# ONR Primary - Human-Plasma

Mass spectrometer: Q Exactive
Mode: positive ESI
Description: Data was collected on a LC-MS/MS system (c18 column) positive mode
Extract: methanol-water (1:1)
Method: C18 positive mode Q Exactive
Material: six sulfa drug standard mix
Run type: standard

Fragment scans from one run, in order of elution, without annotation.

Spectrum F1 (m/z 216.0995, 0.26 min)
(80.948, 4124)
(90.977, 391)
(157.026, 10000)
(158.029, 464)
(194.088, 202)
(216.100, 1553)

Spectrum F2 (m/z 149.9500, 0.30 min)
(69.931, 1604)
(70.091, 1307)
(84.960, 2938)
(90.903, 10000)
(99.003, 2421)
(100.024, 2941)
(105.003, 2519)
(105.963, 9139)
(107.951, 2483)
(107.960, 2696)
(108.914, 1464)
(116.972, 1999)
(117.969, 4994)
(118.967, 1911)
(121.028, 1718)
(121.089, 1933)
(122.019, 8825)
(125.961, 2959)
(128.019, 8021)
(130.966, 2181)
(131.930, 1795)
(146.030, 1209)

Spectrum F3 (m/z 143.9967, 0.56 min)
(84.960, 10000)
(97.008, 1575)
(102.970, 2445)
(120.023, 4377)
(120.981, 1129)
(122.019, 5898)

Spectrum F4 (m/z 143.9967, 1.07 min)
(56.965, 279)
(78.997, 292)
(84.960, 10000)
(97.008, 1624)
(102.970, 2393)
(120.023, 3469)
(120.981, 1096)
(122.019, 5337)

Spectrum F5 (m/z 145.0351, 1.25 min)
(84.960, 1420)
(97.008, 1043)
(122.019, 10000)

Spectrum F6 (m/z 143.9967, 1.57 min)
(84.960, 10000)
(97.008, 1669)
(102.970, 2534)
(120.023, 3943)
(120.981, 1309)
(122.019, 4871)

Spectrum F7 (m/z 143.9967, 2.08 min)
(78.997, 226)
(84.960, 10000)
(97.008, 1989)
(102.013, 231)
(102.970, 2404)
(120.024, 5288)
(120.981, 1333)
(121.966, 207)
(122.019, 7676)

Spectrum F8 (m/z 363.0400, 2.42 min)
(123.832, 1080)
(196.026, 1004)
(208.038, 1852)
(335.046, 2487)
(353.058, 10000)
(363.044, 5508)

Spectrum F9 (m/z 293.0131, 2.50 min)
(57.086, 251)
(132.066, 1106)
(160.060, 2051)
(293.013, 10000)

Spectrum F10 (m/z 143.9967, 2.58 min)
(60.958, 359)
(78.997, 420)
(84.960, 9399)
(97.008, 2852)
(102.013, 211)
(102.970, 2742)
(120.024, 6475)
(120.981, 876)
(121.966, 433)
(122.019, 10000)

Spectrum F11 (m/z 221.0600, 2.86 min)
(107.060, 181)
(108.068, 448)
(185.082, 1809)
(186.090, 4866)
(187.093, 299)
(221.059, 10000)

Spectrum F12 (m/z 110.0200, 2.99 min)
(67.055, 764)
(72.937, 426)
(74.874, 367)
(79.054, 497)
(87.004, 10000)
(96.009, 1947)

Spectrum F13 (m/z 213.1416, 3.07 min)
(60.069, 433)
(88.076, 1124)
(90.903, 797)
(100.928, 443)
(129.048, 1166)
(131.930, 2891)
(141.000, 526)
(145.043, 1143)
(149.940, 10000)
(167.952, 468)
(172.956, 753)
(179.099, 585)
(195.130, 965)
(197.111, 591)
(213.142, 6450)

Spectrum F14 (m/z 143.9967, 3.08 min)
(56.965, 247)
(60.958, 739)
(78.997, 470)
(79.018, 713)
(84.960, 9111)
(88.023, 403)
(97.008, 2766)
(102.013, 255)
(102.970, 2031)
(120.023, 6216)
(120.981, 853)
(121.966, 419)
(122.019, 10000)

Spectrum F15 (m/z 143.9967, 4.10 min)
(56.965, 497)
(60.958, 686)
(70.013, 215)
(78.997, 239)
(79.018, 3723)
(84.960, 5732)
(88.023, 2438)
(97.008, 2103)
(102.970, 1467)
(120.024, 3821)
(120.981, 720)
(121.966, 979)
(122.019, 10000)

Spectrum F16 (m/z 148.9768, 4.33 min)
(55.930, 1553)
(63.093, 1719)
(89.940, 3073)
(121.028, 10000)
(130.028, 2105)
(148.977, 2825)

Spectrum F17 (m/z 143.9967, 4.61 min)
(56.965, 807)
(60.958, 657)
(62.929, 1057)
(70.013, 240)
(79.018, 5156)
(84.960, 5259)
(88.023, 3196)
(97.008, 1833)
(102.970, 1642)
(103.956, 591)
(120.023, 3745)
(120.965, 418)
(120.980, 750)
(121.966, 5625)
(122.019, 10000)

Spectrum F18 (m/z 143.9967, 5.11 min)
(60.958, 717)
(62.929, 1614)
(79.018, 2954)
(84.960, 5571)
(88.023, 2910)
(97.008, 2101)
(102.970, 1096)
(103.955, 611)
(120.023, 2959)
(120.965, 598)
(120.981, 344)
(121.966, 7632)
(122.019, 10000)

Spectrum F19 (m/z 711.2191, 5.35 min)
(276.089, 339)
(316.087, 1123)
(328.084, 310)
(334.096, 790)
(346.097, 238)
(370.059, 721)
(398.091, 10000)
(399.094, 1041)
(416.102, 3262)
(417.105, 228)

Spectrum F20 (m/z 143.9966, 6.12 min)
(56.965, 609)
(60.958, 576)
(62.929, 1614)
(70.013, 260)
(79.018, 5049)
(84.960, 3096)
(88.023, 3262)
(97.007, 509)
(102.970, 627)
(103.955, 1006)
(120.023, 871)
(120.965, 693)
(121.966, 10000)
(122.019, 4590)

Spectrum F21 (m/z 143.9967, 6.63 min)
(56.965, 934)
(60.958, 676)
(62.929, 1656)
(70.013, 952)
(79.018, 9497)
(84.960, 2476)
(88.023, 6030)
(97.007, 211)
(97.028, 208)
(102.970, 731)
(103.955, 1158)
(120.023, 704)
(120.965, 974)
(120.981, 266)
(121.966, 10000)
(122.019, 2925)

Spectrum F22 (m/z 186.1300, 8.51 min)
(88.022, 970)
(116.107, 271)
(122.965, 1788)
(145.980, 865)
(186.127, 10000)

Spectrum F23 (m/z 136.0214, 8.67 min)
(70.942, 191)
(91.054, 133)
(93.070, 191)
(94.900, 352)
(95.060, 220)
(107.086, 444)
(109.076, 317)
(111.968, 152)
(121.088, 288)
(136.021, 10000)

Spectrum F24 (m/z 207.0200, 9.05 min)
(80.948, 239)
(113.964, 246)
(115.964, 10000)
(116.972, 594)
(133.975, 3313)
(156.991, 329)
(165.991, 494)
(184.001, 1080)

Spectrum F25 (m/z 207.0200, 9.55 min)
(115.964, 10000)
(116.972, 330)
(133.974, 3457)
(156.989, 245)
(165.991, 293)
(184.001, 1285)

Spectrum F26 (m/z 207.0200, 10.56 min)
(115.964, 10000)
(116.972, 549)
(133.975, 3687)
(156.990, 231)
(165.991, 536)
(184.001, 1219)

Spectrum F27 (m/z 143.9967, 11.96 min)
(56.965, 1807)
(60.958, 1077)
(61.928, 504)
(62.929, 1924)
(70.013, 1299)
(79.018, 9570)
(81.014, 276)
(84.960, 7222)
(88.023, 6670)
(90.020, 219)
(97.008, 886)
(97.028, 436)
(102.970, 1570)
(103.956, 990)
(116.971, 412)
(118.967, 208)
(119.968, 370)
(120.024, 1295)
(120.965, 2832)
(120.980, 881)
(121.966, 10000)
(122.019, 5327)

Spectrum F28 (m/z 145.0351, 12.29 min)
(62.929, 378)
(84.960, 1061)
(97.007, 1136)
(102.970, 300)
(104.009, 214)
(121.966, 2002)
(122.019, 10000)
